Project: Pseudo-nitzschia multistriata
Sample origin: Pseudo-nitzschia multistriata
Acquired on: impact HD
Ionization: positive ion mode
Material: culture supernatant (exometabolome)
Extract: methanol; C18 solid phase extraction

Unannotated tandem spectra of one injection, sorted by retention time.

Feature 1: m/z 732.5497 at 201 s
strong (>30%): 117.053 175.104 233.154
medium (5-30%): 99.040 115.037 118.057 131.034 176.108 291.200 349.245 732.550
weak (<5%): 58.997 101.055 119.049 133.052 135.066 157.089 159.110 173.089 184.045 234.156 367.257 407.292 492.054 629.142 715.522 729.419 730.469

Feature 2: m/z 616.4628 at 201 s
strong (>30%): 89.016 133.050
medium (5-30%): 95.044 99.003 107.045 121.063 131.035 135.046 137.061 137.098 145.067 147.083 151.066 159.086 161.067 167.078 177.085 291.181 315.179 335.206 345.225 381.131 415.198 540.008 613.364 613.402 614.369 614.405

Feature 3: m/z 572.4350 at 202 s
strong (>30%): 89.016 133.050 215.104 283.246
medium (5-30%): 97.022 102.998 109.025 119.049 131.050 137.062 145.068 147.084 149.064 155.040 155.074 157.067 159.085 165.095 175.083 179.083 187.087 213.101 283.152 284.248 315.181 569.340 570.335 570.391

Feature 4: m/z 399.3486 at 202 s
strong (>30%): 296.279
medium (5-30%): 297.283
weak (<5%): 298.285

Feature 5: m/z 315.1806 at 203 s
strong (>30%): 187.084
medium (5-30%): 131.050 145.031 147.048 157.033 171.051 173.067 188.088 199.086 209.108 213.103 227.121 313.219 315.181
weak (<5%): 107.045 109.061 117.032 129.033 143.052 147.083 159.086 171.087 172.055 200.091 214.107 226.114 251.159 269.173

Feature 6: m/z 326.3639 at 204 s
strong (>30%): 326.365
medium (5-30%): 186.194
weak (<5%): 91.010 93.025 95.041 98.942 104.993 105.029 107.045 109.062 119.047 133.066 137.099 149.098 159.087 161.102 165.024 174.063 184.180 187.197 207.056 209.093 218.094 219.092 223.049 233.119 280.151 324.182

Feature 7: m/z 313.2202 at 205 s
strong (>30%): 313.220
medium (5-30%): 81.025 91.011 95.044 104.993 107.046 109.025 109.061 119.048 121.063 123.079 131.050 133.029 133.066 135.082 137.062 145.067 147.048 149.100 157.069 159.088 173.102 187.085 193.075 271.189 279.215 297.113 311.190

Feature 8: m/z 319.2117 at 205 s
strong (>30%): 105.029 107.046 109.061 119.048 121.064 131.050 133.066 145.068 147.084 149.100 151.079 159.086 171.088 255.190 273.204 319.209
medium (5-30%): 93.027 95.043 123.079 135.081 143.053 149.064 157.070 161.102 173.102 187.121 199.122 201.139

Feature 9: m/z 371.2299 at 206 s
strong (>30%): 283.247 371.231
medium (5-30%): 81.024 91.011 95.043 104.994 107.046 121.061 217.077 245.078 284.251 324.311 325.314
weak (<5%): 109.061 123.043 123.080 125.057 131.049 133.066 135.080 137.061 145.066 173.106 175.120 202.052 236.126 313.220 369.252

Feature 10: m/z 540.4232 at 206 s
strong (>30%): 283.246 340.308
medium (5-30%): 102.050 123.080 284.249 341.312 366.325 540.424
weak (<5%): 300.273 342.314

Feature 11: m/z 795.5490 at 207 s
strong (>30%): 795.549
weak (<5%): 89.016 117.053 121.027 131.035 133.050 147.047 149.063 165.060 175.068 177.083 233.168 277.199 278.204 321.230 779.518 780.521 793.528

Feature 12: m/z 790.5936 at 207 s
strong (>30%): 117.052 175.104 233.153
medium (5-30%): 89.015 99.038 102.998 115.037 118.055 133.050 157.092 176.109 277.200 291.201 349.249 787.431 788.438 790.594
weak (<5%): 87.000 131.033 135.067 147.047 155.036 159.106 165.057 177.087 184.045 234.159 321.229

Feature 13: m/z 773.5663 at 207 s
strong (>30%): 771.454
weak (<5%): 117.053

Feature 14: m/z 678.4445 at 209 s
strong (>30%): 102.998 233.168 277.199
medium (5-30%): 87.000 89.016 121.027 131.035 133.050 147.035 149.064 163.069 165.061 175.068 177.085 191.066 207.098 209.092 234.171 235.097 259.186 278.201 321.230 661.417 678.446
weak (<5%): 119.033 219.098 279.129 549.292

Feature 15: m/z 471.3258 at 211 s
strong (>30%): 236.128 368.342
medium (5-30%): 89.016 93.026 102.050 119.047 121.027 133.051 135.082 147.048 165.060 233.167 277.197 299.161 311.280 312.281 328.307 369.346 403.240 456.361 468.437 469.437 471.320
weak (<5%): 135.046 145.068 149.099 159.086 469.291

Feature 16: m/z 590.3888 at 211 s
strong (>30%): 350.169 588.410
medium (5-30%): 102.998 121.027 133.050 144.069 147.045 165.061 175.067 233.167 236.128 277.198 332.158 351.171 474.373 475.377 570.397
weak (<5%): 87.000 131.034 163.068 191.067 209.092 234.174 235.100 278.203 456.364 461.232 571.401

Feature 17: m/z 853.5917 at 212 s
strong (>30%): 853.591
weak (<5%): 117.053 133.053 175.105 177.085 421.222 851.570

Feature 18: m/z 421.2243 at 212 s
strong (>30%): 107.045 121.064 133.065 146.949 187.083 221.032 321.129 419.231 421.225
medium (5-30%): 93.026 95.044 105.031 109.062 117.032 119.012 131.050 135.081 145.067 147.083 149.100 157.072 159.085 161.100 173.102 185.106 188.090 201.138 419.308

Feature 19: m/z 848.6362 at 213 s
strong (>30%): 117.053 175.104 233.152
medium (5-30%): 89.016 99.039 115.036 118.054 133.049 157.092 167.078 184.045 291.199 324.311 407.290 453.291 481.281 482.280 845.485 848.630
weak (<5%): 95.042 161.064 175.067 221.117 399.253 433.285 459.298 679.408 846.555

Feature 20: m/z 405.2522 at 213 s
strong (>30%): 405.252
medium (5-30%): 95.006 121.063 133.065 145.068 147.084 151.080 403.270
weak (<5%): 81.026 93.027 105.029 107.045 109.062 117.032 119.046 123.043 135.079 148.991 149.098 157.066 159.086 163.120 165.061 173.104 183.073 187.119 201.136 225.021

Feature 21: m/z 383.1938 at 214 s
strong (>30%): 383.194
medium (5-30%): 267.102 281.119 327.128
weak (<5%): 81.025 95.042 107.045 109.025 109.062 119.051 121.027 121.062 123.081 133.067 143.052 145.067 147.085 181.055 188.080 207.037 268.101 271.060 282.123 319.204 328.131 329.133 368.375 381.250

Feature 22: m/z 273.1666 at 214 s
strong (>30%): 225.104 240.130 255.154
medium (5-30%): 157.070 185.068 197.106 212.131 226.108 227.157 241.133 256.158 273.167
weak (<5%): 129.033 142.043 175.082 213.136

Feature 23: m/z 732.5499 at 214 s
strong (>30%): 89.016 133.050 177.083
medium (5-30%): 87.001 115.037 134.055 184.044 221.115 369.230 383.194 547.331 548.339 649.449 729.460 730.461 732.553
weak (<5%): 117.053 131.032 135.080 159.086 173.104 327.188 341.215 353.204 373.226 384.198 503.302 730.531

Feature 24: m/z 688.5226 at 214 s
strong (>30%): 89.016 133.051 177.084 503.303
medium (5-30%): 134.054 184.046 221.115 327.235 383.192 504.307 685.421 686.489 688.527
weak (<5%): 85.057 117.054 131.034 159.086 175.069 265.148 283.157 327.185 341.221 355.232 371.217 415.244 459.272 505.341 686.429

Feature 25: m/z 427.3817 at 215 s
strong (>30%): 324.312
medium (5-30%): 109.062 275.156 325.316 390.180 425.258
weak (<5%): 81.025 107.045 121.029 121.062 123.042 123.080 125.061 131.051 133.068 143.051 145.071 147.048 147.085 149.098 151.042 151.118 161.102 261.110 277.087 311.278 371.266 411.283

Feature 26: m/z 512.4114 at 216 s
strong (>30%): 89.016 133.050 177.083 327.187
medium (5-30%): 134.054 239.128 283.158 328.191 509.320 510.325
weak (<5%): 71.037 85.057 87.000 90.018 95.044 107.030 107.044 109.060 127.003 135.044 147.083 159.087 178.088 195.098 221.115 284.163 493.321 495.340

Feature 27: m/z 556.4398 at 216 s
strong (>30%): 89.016 133.050 177.083
medium (5-30%): 87.000 107.046 134.054 173.124 221.116 283.155 327.188 371.217 372.224 553.351 554.358
weak (<5%): 85.056 115.074 117.054 119.049 135.045 159.085 171.087 175.071 178.087 195.095 239.126 340.310 377.207 539.408

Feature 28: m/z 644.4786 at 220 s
strong (>30%): 474.373 644.473
medium (5-30%): 236.127 388.223 406.234 456.361 475.377 626.462
weak (<5%): 89.016 133.050 144.068 162.081 177.083 237.130 389.225 407.237 457.364 476.380 627.466 628.470

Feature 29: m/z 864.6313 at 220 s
strong (>30%): 89.016 121.064 133.050 177.083 184.045 413.275 781.532 861.521 861.559 862.551 864.634
medium (5-30%): 99.003 109.061 125.057 135.046 145.070 153.056 161.101 173.065 173.103 257.225 353.206 399.254 401.272 449.313 519.325 782.536 862.500

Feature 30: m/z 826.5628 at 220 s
strong (>30%): 184.044 826.563
medium (5-30%): 109.060 123.040 139.078 149.099 153.095 157.091 169.093 185.107 229.120 249.128 313.258 355.266 369.253 370.258 399.260 413.280 414.280 467.365 468.363 477.344 479.269 481.280 481.332 738.513 823.534 824.540
